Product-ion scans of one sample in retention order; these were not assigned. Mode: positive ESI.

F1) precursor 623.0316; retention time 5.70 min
289.9427 68
290.9271 48
331.9542 106
351.9596 75
393.9703 232
395.9624 45
413.9778 130
415.9720 124
445.2937 85
455.9868 185
457.9818 63
463.3086 51
475.9936 235
477.9898 376
540.0061 999
541.0066 111
558.0170 313
623.0323 896

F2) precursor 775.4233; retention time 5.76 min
105.0684 17
163.1144 17
181.1240 18
184.0755 33
208.1452 18
247.1319 17
263.1738 17
317.2077 28
333.1855 19
333.2091 37
465.2104 126
466.2188 17
481.3132 29
551.2867 87
687.3672 23
689.3531 39
773.3989 19
775.4219 999

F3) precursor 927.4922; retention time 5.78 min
153.0213 17
163.1176 15
235.1691 22
267.1653 37
335.2598 29
339.1904 58
340.2003 18
455.2377 22
528.3787 25
538.2962 16
649.2631 69
650.2684 24
651.2775 25
681.3372 41
909.4610 25
924.4722 15
925.4751 64
927.4928 999

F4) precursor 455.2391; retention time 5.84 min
123.1193 79
159.0792 68
163.1071 93
171.1180 75
177.1048 60
187.0350 330
187.1096 68
196.1162 80
200.1472 64
253.1495 64
269.1607 66
291.1918 999
292.1989 215
299.1370 57
357.2041 58
453.3015 58
453.3521 63
455.2378 717

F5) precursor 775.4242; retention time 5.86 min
105.0678 8
207.1364 9
235.1318 8
243.0889 8
247.1272 13
281.1709 8
333.2020 29
334.2060 10
440.1992 7
453.2094 8
465.2096 164
466.2101 38
467.2033 7
551.2819 103
552.2849 28
553.2832 13
677.3389 9
775.4199 999

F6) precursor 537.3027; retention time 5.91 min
97.0632 77
136.0623 46
140.1106 50
148.0917 67
153.0208 130
173.0973 57
184.0706 158
203.0652 69
205.0425 57
209.0736 57
217.1539 50
251.1912 75
298.1536 50
313.2685 50
339.1767 54
479.3189 67
535.3445 47
537.2992 999

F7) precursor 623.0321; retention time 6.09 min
269.9377 44
289.9440 72
290.9299 45
331.9530 105
351.9609 96
373.9671 62
393.9698 253
413.9762 130
415.9715 137
455.9874 187
457.9855 56
475.9929 189
477.9885 376
540.0059 999
541.0107 100
558.0177 322
559.0198 58
623.0320 973

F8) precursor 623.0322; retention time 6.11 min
269.9363 58
287.9480 53
289.9413 84
291.9388 49
331.9522 122
351.9601 108
393.9696 258
395.9632 68
413.9770 172
415.9715 172
455.9859 205
457.9845 58
475.9917 253
477.9877 396
540.0054 999
541.0078 122
558.0157 378
623.0318 891

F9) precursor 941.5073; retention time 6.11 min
132.0979 12
154.0249 12
193.1240 24
230.1422 16
267.1554 24
268.1628 14
269.1638 21
336.2571 18
393.1928 13
501.2358 22
527.3757 17
663.2805 108
664.2856 28
681.3383 44
691.3949 19
779.4628 24
939.4976 27
941.5072 999

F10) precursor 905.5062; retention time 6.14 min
135.1182 19
136.0620 37
167.0541 22
184.0754 23
193.1198 25
239.0900 48
267.1609 36
299.0595 32
313.2765 38
355.0721 27
359.0280 31
429.0990 19
583.4406 18
649.2659 32
659.3586 46
660.3719 18
903.4875 42
905.5097 999

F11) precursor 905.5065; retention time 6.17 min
136.0602 42
153.0199 39
184.0756 55
225.0388 31
239.0922 38
267.1555 39
269.1745 30
313.2715 79
355.0687 37
359.0276 54
497.3060 29
505.3817 23
649.2680 27
659.3561 70
660.3658 37
675.2678 23
903.4880 46
905.5068 999

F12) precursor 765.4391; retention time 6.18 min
184.0736 48
267.1544 12
269.1362 44
317.2127 13
335.2590 14
336.2551 12
443.1913 25
487.2153 82
488.2186 35
519.2926 137
520.2990 35
607.2590 22
721.4082 28
722.4112 13
747.4275 68
748.4358 27
763.4202 46
765.4387 999

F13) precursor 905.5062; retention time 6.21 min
181.1181 15
225.0388 21
239.0941 23
267.1563 19
299.0647 23
313.2757 19
314.2750 16
335.2547 40
355.0637 15
411.1622 17
419.0035 17
519.2922 20
629.2407 17
649.2700 50
660.3699 14
681.3544 25
903.4892 32
905.5073 999

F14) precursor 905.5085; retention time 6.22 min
227.1299 16
267.1601 19
268.1593 23
313.2712 22
335.2578 23
336.2601 23
355.0638 25
359.0304 15
427.1944 31
519.2955 14
629.2391 14
649.2700 52
659.3652 51
681.3408 13
743.4544 13
887.4974 18
903.4887 37
905.5068 999

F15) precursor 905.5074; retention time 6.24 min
227.1284 34
239.0929 24
261.2183 15
267.1588 33
283.1505 24
299.0575 15
313.2754 34
335.2566 48
519.2872 49
629.2452 56
649.2651 44
650.2952 15
659.3666 20
706.4127 15
889.4439 15
903.4996 30
903.5349 28
905.5066 999

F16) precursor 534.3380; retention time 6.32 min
102.0700 148
132.0988 69
133.0847 389
142.0962 71
177.1113 280
178.1142 131
179.1167 91
184.0761 224
195.1025 75
229.1472 68
291.1603 109
323.1137 78
339.2327 107
363.1663 74
364.1628 164
463.2738 212
532.3657 84
534.3393 999

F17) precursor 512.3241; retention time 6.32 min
133.0854 347
173.1340 37
177.1129 291
188.0991 42
195.1219 33
197.1329 36
221.1383 112
255.2335 45
283.1726 86
287.1452 37
309.1879 50
312.2893 134
331.1703 73
419.2173 53
423.3724 37
477.1842 38
509.3078 61
512.3229 999

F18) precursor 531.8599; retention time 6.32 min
121.1031 96
133.0872 999
166.0893 124
177.1118 544
188.1051 102
221.1346 142
261.1310 184
283.1757 361
309.1870 112
339.2881 97
363.1626 273
391.1859 212
413.2561 105
463.2632 161
482.7590 91
513.3641 104
525.2784 213
529.3281 101

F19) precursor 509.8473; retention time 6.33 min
104.1088 169
125.0954 317
131.0885 183
133.0855 915
134.0833 179
145.1010 244
177.1122 999
178.1135 173
210.1170 270
221.1377 354
255.1460 216
261.2239 275
283.1712 503
303.1173 183
331.1716 218
375.1971 191
435.2450 210
507.3122 248

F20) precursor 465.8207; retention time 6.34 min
133.0841 999
163.1144 143
166.0878 155
177.1125 898
178.1162 315
181.1193 364
188.1065 206
221.1420 233
233.1401 124
239.1544 129
241.1579 151
254.1389 165
266.1707 143
283.1743 204
287.1479 329
291.2003 137
321.1203 142
437.2434 332

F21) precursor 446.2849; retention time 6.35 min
133.0867 129
146.1063 33
173.1305 33
177.1127 221
191.1049 37
206.2042 30
221.1340 29
222.1436 26
226.1256 33
262.2292 29
283.1799 29
285.1936 30
353.2079 26
389.2056 59
419.2163 27
437.2367 54
444.2826 27
446.2859 999

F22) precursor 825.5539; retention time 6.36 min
133.0862 14
184.0746 17
227.1266 10
245.1383 12
313.2722 17
483.3623 8
825.5538 999

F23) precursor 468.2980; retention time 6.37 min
117.0733 51
133.0845 215
153.0179 303
177.1139 121
185.1347 64
189.1015 49
195.1217 58
218.0288 43
231.1348 52
279.1458 44
283.1776 157
285.1884 77
331.1808 54
427.3144 51
436.2937 47
437.2394 63
466.3867 43
468.2971 999

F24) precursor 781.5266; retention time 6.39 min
133.0872 7
781.5261 999

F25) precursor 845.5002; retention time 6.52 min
181.1229 28
210.1557 32
229.1604 36
239.2304 37
259.2052 28
267.1567 43
273.1457 38
309.1687 40
313.2724 199
314.2724 44
535.2810 77
536.2901 46
547.3966 34
551.2795 60
587.4651 34
601.4037 34
843.4850 50
845.5022 999

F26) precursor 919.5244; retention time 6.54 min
267.1572 27
268.1617 32
269.1700 16
313.2707 24
315.2796 27
335.2543 21
337.0985 16
359.1769 16
477.2918 14
503.3816 58
504.3668 29
561.4108 41
659.3688 94
660.3658 29
663.2807 28
757.4581 27
917.5052 23
919.5237 999

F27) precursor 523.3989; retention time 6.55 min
104.1068 147
125.0016 82
147.1167 43
148.1215 35
151.0819 31
175.1124 65
184.0741 999
185.0790 31
193.1219 176
194.1237 37
258.1123 37
267.1599 234
313.2743 292
314.2772 43
341.3089 32
506.3538 34

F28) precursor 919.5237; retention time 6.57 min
261.2207 23
267.1591 39
268.1654 26
275.2006 13
301.1991 28
302.2021 19
313.2774 17
335.2582 48
347.0883 14
503.3764 101
504.3805 25
507.3896 13
561.4158 49
659.3605 65
660.3763 15
663.2749 30
757.4678 14
919.5235 999

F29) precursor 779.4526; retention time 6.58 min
175.1126 7
184.0771 13
193.1210 10
267.1586 12
283.1522 56
313.2716 13
335.1920 9
335.2577 17
359.1688 7
497.3241 8
501.2309 62
502.2328 11
507.2886 7
519.2929 170
520.2934 42
777.4326 9
777.4944 12
779.4544 999

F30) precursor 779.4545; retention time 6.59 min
184.0754 12
193.1225 7
243.0848 7
267.1608 7
268.1586 6
283.1517 38
313.2750 6
335.2583 11
497.3110 6
501.2308 69
502.2336 17
505.3843 6
519.2927 135
520.2991 37
521.3029 7
617.4066 9
779.4552 999

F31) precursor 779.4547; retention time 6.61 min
184.0732 8
193.1232 8
261.2204 5
267.1574 15
283.1499 37
284.1613 5
313.2787 6
335.2564 8
336.2566 5
497.3091 5
501.2308 104
502.2391 27
519.2922 147
520.2919 49
521.3019 5
617.4033 9
721.4066 5
779.4529 999

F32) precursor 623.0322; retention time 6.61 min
287.9469 42
289.9469 46
291.9420 46
331.9526 121
351.9597 62
393.9699 220
413.9777 128
415.9725 102
416.9609 40
455.9874 184
457.9808 53
475.9923 200
477.9910 377
478.9825 50
540.0053 917
541.0099 88
558.0156 263
623.0312 999

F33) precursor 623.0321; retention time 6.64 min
287.9475 65
289.9430 73
290.9255 58
331.9531 99
351.9587 101
353.9535 51
393.9714 184
413.9771 149
415.9738 157
455.9871 208
457.9840 61
475.9924 243
477.9890 375
478.9851 49
540.0056 999
541.0096 139
558.0162 329
623.0307 923

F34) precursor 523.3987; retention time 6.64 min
95.0521 64
129.0710 109
131.0870 76
147.1183 154
157.1047 99
165.1288 90
175.1110 215
184.0722 57
193.1230 820
194.1270 60
211.1312 113
239.2348 104
257.2481 59
267.1591 841
268.1673 79
313.2741 999
314.2759 90
505.3858 130

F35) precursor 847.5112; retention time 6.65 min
184.0739 63
235.1350 119
243.1590 64
253.1425 72
259.1316 113
267.1583 147
273.1480 56
301.1424 128
309.1683 142
313.2741 449
314.2753 153
505.3835 53
519.2904 99
547.3948 108
569.2968 77
613.4094 52
845.4890 72
847.5173 999

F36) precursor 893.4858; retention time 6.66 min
269.1729 9
270.1814 13
271.1885 10
335.2576 21
336.2635 15
347.0955 15
519.2905 12
529.4005 10
615.2574 83
616.2628 15
681.3437 72
682.3482 23
731.4296 27
732.4355 10
889.4946 12
890.5088 12
891.5048 11
893.4846 999

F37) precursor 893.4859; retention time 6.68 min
184.0734 64
187.1435 90
267.1553 116
269.1738 71
299.0602 51
313.2715 49
341.3082 78
359.0287 53
360.0289 58
547.4004 59
615.2651 121
616.2726 54
681.3425 163
761.4294 48
889.5090 58
891.5087 69
891.5640 55
893.4847 999

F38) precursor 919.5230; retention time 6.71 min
163.0667 38
184.0794 71
191.0652 32
211.1334 47
227.1309 31
229.1419 34
233.1521 34
276.1985 41
293.1698 39
335.2537 93
349.2048 34
389.2637 35
513.3537 32
659.3518 35
660.3542 42
663.2966 33
917.5076 75
919.5209 999

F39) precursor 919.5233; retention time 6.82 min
135.1212 44
219.1353 89
259.1504 50
267.1622 133
275.2113 47
293.1719 49
335.2584 84
367.2237 51
385.2301 50
457.2596 51
459.2692 73
477.2808 100
505.3902 56
663.2948 60
915.4777 53
916.4974 58
917.4987 45
919.5219 999

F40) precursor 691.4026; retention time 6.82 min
95.0874 29
121.1013 31
159.1206 26
173.1132 25
175.1465 26
184.0722 74
195.0984 29
229.1400 37
235.1315 76
236.1361 25
335.2581 52
413.1787 162
414.1777 33
519.2932 293
520.2919 62
591.4393 26
689.4238 37
691.4012 999

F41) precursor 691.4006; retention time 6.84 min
135.1203 27
163.1110 17
173.1281 18
184.0740 37
229.1437 27
261.2179 19
335.2588 53
413.1791 234
414.1843 33
519.2918 205
520.2958 59
521.3726 20
529.3427 26
591.4329 32
688.4213 18
689.1568 17
689.4105 43
691.4007 999

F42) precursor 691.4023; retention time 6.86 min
109.1026 27
135.1163 42
145.0997 25
163.1137 23
184.0751 118
227.1252 22
229.1424 53
235.1335 23
313.2761 26
335.2534 55
413.1769 239
414.1768 42
519.2894 218
520.2963 37
521.3832 37
591.4373 27
689.4349 38
691.4031 999

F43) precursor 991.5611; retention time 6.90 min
162.0961 45
177.0967 34
219.1765 33
249.2250 33
277.1938 35
283.1731 35
313.2685 36
335.2517 43
345.2417 55
365.2420 34
375.1584 38
455.3416 38
669.4753 39
681.3535 55
987.5743 39
988.5775 74
989.5714 64
991.5565 999

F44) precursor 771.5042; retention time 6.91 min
117.0682 84
121.1005 113
184.0735 264
197.1314 86
223.1489 74
225.1137 94
277.1866 98
279.2058 75
295.1989 81
335.2619 144
497.2014 77
517.4072 87
539.3779 96
591.4355 81
609.4493 999
610.4522 410
611.4638 125
771.5062 146

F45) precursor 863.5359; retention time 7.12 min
173.0463 129
183.1377 72
269.1740 152
273.1863 52
313.2746 621
314.2755 57
413.2171 84
445.2433 96
481.3874 999
482.3898 291
507.4028 152
539.4287 641
540.4363 204
541.4388 81
603.4668 59
651.4509 61
683.4747 156
861.5191 169

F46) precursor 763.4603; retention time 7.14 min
184.0738 82
225.0425 13
267.1572 41
300.0650 13
301.1977 15
309.2747 21
310.2856 16
313.2738 30
335.2555 27
485.2319 117
486.2352 38
519.2903 169
520.2950 37
591.5369 14
759.4624 15
760.4712 13
761.4988 81
763.4589 999

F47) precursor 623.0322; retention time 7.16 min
269.9363 57
287.9485 69
289.9424 88
331.9547 138
351.9581 92
373.9660 53
393.9707 227
395.9671 63
413.9760 120
415.9738 128
455.9871 191
457.9856 53
475.9905 230
477.9889 395
540.0065 992
541.0088 120
558.0178 338
623.0313 999

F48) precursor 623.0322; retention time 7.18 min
269.9391 43
289.9446 70
331.9557 102
351.9599 92
353.9556 49
393.9719 175
411.9805 42
413.9774 115
415.9741 124
455.9867 173
457.9844 63
475.9948 216
477.9896 341
540.0058 999
541.0082 119
558.0169 292
559.0172 49
623.0320 962

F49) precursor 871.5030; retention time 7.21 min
147.1190 13
184.0740 11
249.1526 10
269.1690 27
270.1776 15
275.1942 15
306.1589 10
314.2794 11
336.2582 10
405.2609 11
508.4173 13
615.2638 73
616.2655 43
626.4454 11
659.3637 53
694.4379 10
709.4432 20
871.5006 999

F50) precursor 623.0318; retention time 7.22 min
289.9420 71
290.9286 48
309.9524 48
331.9569 109
351.9612 89
393.9722 255
413.9743 129
415.9751 118
455.9855 178
457.9802 75
475.9936 249
477.9882 406
540.0060 996
541.0085 130
552.2722 151
558.0182 345
565.2812 109
623.0319 999

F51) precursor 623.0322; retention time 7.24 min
289.9441 83
331.9536 120
351.9608 87
393.9700 201
395.9641 50
413.9778 158
415.9731 144
455.9895 161
457.9813 68
475.9922 197
477.9881 375
505.2238 110
540.0063 999
541.0072 107
552.2731 147
558.0169 317
565.2699 99
623.0324 933

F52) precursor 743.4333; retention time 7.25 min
127.0402 6
184.0743 9
207.1384 14
243.0835 14
247.1292 12
261.2184 6
281.1724 11
299.0616 9
335.2569 21
465.2094 167
466.2119 42
467.2182 10
497.3146 7
519.2922 115
520.2945 32
521.2968 10
581.3885 10
743.4327 999

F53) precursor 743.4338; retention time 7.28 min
121.1002 7
167.0562 7
184.0749 6
207.1350 7
247.1296 19
281.1782 15
299.0580 8
335.2617 24
359.0322 6
465.2085 146
466.2087 31
519.2930 175
520.2969 48
521.2969 8
542.3912 7
581.3795 10
645.4593 7
743.4335 999

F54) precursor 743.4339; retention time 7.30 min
167.0581 18
184.0736 67
185.0484 15
247.1310 29
281.1764 17
282.1769 19
299.0562 24
335.2557 28
411.2437 17
412.2565 18
465.2136 187
466.2143 98
467.2163 21
493.3919 14
519.2930 133
520.2933 47
521.2987 14
743.4335 999

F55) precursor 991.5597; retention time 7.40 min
261.2240 127
267.1650 121
273.1813 109
335.2538 123
471.3535 193
477.3453 152
545.3534 203
681.3420 119
682.3494 141
865.4608 466
866.4531 202
897.5483 172
905.4927 135
917.5207 157
987.5595 407
988.5606 598
989.5549 999
991.5663 693

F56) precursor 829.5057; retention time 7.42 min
129.0539 20
145.1032 16
169.1010 18
173.1317 21
184.0727 98
275.2010 20
313.2760 34
333.2056 59
379.2740 16
507.4069 16
519.2873 126
551.2828 83
552.2848 23
691.3961 16
825.4677 25
826.4669 23
827.4810 23
829.5057 999

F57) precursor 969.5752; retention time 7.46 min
207.1353 28
249.1508 17
275.2017 27
276.2028 22
313.2733 68
314.2811 27
335.2574 76
337.2715 27
349.2382 49
508.4128 20
609.4510 78
610.4562 52
659.3564 64
660.3669 25
714.3389 19
966.5395 24
967.5762 18
969.5754 999

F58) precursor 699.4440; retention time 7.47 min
95.0844 82
119.0857 61
184.0739 95
193.1273 72
195.0063 114
255.1627 46
259.1683 99
269.1769 56
277.1878 55
311.2615 48
327.2954 64
335.2593 53
464.2671 56
521.4151 77
531.4147 47
696.4385 68
697.4484 80
699.4454 999

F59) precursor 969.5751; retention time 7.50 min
269.1755 16
275.2012 14
313.2734 29
314.2778 14
335.2570 27
336.2601 12
349.2355 20
350.2447 11
507.4077 13
609.4552 16
659.3566 25
660.3734 13
713.3332 52
714.3477 20
965.5658 12
966.5567 16
967.5576 22
969.5737 999

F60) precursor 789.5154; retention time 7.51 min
121.1017 63
123.1161 40
135.1176 44
149.1335 107
173.0458 47
173.1318 43
184.0735 999
185.0775 76
229.1433 83
261.2208 55
269.1728 80
275.2005 119
335.2559 486
336.2621 116
349.2360 72
413.2212 60
529.3848 175
609.4492 62

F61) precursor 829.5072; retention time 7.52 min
184.0734 240
269.1754 18
313.2745 62
314.2816 20
333.2043 50
335.2558 17
413.2187 29
507.4067 117
508.4068 19
519.2914 211
520.2937 48
551.2840 95
552.2887 28
652.4565 17
825.4836 36
826.4833 37
827.4882 46
829.5059 999

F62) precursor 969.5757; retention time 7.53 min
211.1317 21
261.2185 34
275.2011 68
299.0708 21
313.2746 32
335.2613 79
336.2569 24
507.4037 22
509.3160 26
659.3569 46
713.3323 90
714.3453 29
808.5308 38
965.5282 76
965.5945 35
966.5405 127
967.5658 96
969.5743 999

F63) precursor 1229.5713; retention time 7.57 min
593.2750 999
594.2773 419
595.2797 106

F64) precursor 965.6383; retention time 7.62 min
149.1330 47
229.1405 45
277.2141 43
291.1999 37
299.0587 38
309.2011 36
309.2816 164
310.2811 176
313.2739 197
335.2558 79
365.2332 92
497.3522 53
603.4599 79
659.3586 100
961.6074 218
962.6113 327
963.6123 163
965.6353 999

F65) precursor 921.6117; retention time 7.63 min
133.0875 20
149.1353 11
177.1138 12
184.0733 11
193.1243 16
206.1226 13
229.1429 11
259.1477 11
272.1726 11
283.1565 12
309.2778 99
310.2830 110
311.2817 26
335.2647 13
917.5728 40
918.5676 58
919.5909 45
921.6110 999

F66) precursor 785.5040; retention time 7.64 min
184.0733 999
185.0754 33
291.1939 41
313.2733 69
785.5018 274

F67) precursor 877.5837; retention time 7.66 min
171.1205 15
184.0766 48
191.1044 14
203.1363 15
230.1408 26
273.1469 19
277.1784 15
309.2787 123
310.2811 52
311.2857 27
313.2704 28
341.2969 17
399.2903 19
649.4498 19
873.5485 60
874.5471 95
875.5670 75
877.5804 999

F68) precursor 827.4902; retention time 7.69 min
133.0857 32
149.0963 17
184.0723 39
275.1979 24
292.1998 25
309.2782 220
310.2785 29
313.2729 21
331.1897 20
333.2043 54
335.2571 37
353.3040 17
519.2927 256
520.2917 57
549.2690 137
550.2687 48
551.2851 75
827.4911 999

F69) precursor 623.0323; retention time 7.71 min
289.9454 56
290.9272 81
331.9559 123
333.9496 49
351.9586 129
373.9608 74
393.9699 221
413.9756 149
415.9719 170
455.9870 146
457.9832 75
475.9944 256
477.9916 444
540.0065 999
541.0083 154
558.0168 350
565.3693 52
623.0320 946

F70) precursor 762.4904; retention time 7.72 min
137.0602 197
184.0745 131
231.1725 120
249.1848 198
250.1850 37
277.1804 999
278.1849 180
295.1902 224
296.1954 41
313.2741 35
320.2219 107
351.2155 50
589.4457 468
590.4480 197
591.4608 39
621.4724 264
622.4762 110
665.4330 40

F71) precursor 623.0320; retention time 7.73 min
287.9503 68
289.9439 70
290.9286 61
331.9534 140
351.9592 88
393.9711 274
411.9812 52
413.9769 173
415.9707 142
455.9868 240
457.9856 76
475.9931 255
477.9893 391
540.0067 999
541.0084 146
558.0168 366
565.3631 55
623.0325 974

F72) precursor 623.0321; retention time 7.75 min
287.9466 53
289.9433 65
291.9397 52
331.9545 96
333.9480 49
351.9613 73
393.9709 221
395.9679 54
413.9767 144
415.9724 157
455.9878 192
475.9931 212
477.9902 353
478.9900 47
540.0066 958
541.0058 111
558.0176 296
623.0325 999

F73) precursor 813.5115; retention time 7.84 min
159.1153 8
161.1338 8
175.1501 13
184.0744 172
185.0749 9
259.2054 15
299.0748 8
317.2061 11
333.2407 9
334.2466 9
335.2600 23
519.2935 117
520.2984 39
521.2989 9
535.2891 141
536.2886 38
811.4935 31
813.5108 999

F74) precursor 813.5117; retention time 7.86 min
127.0385 11
135.1172 7
175.1475 7
184.0737 101
185.0768 6
259.2054 16
260.2118 9
317.2121 12
333.2446 8
335.2520 10
519.2932 153
520.2933 37
521.2847 9
535.2866 122
536.2938 35
651.4642 7
811.4974 29
813.5105 999

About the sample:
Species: Acer (maple)
MS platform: maXis
Extract: dichloromethane-methanol (2:1)
Method: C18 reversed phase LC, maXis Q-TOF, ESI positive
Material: maple leaves
Dataset: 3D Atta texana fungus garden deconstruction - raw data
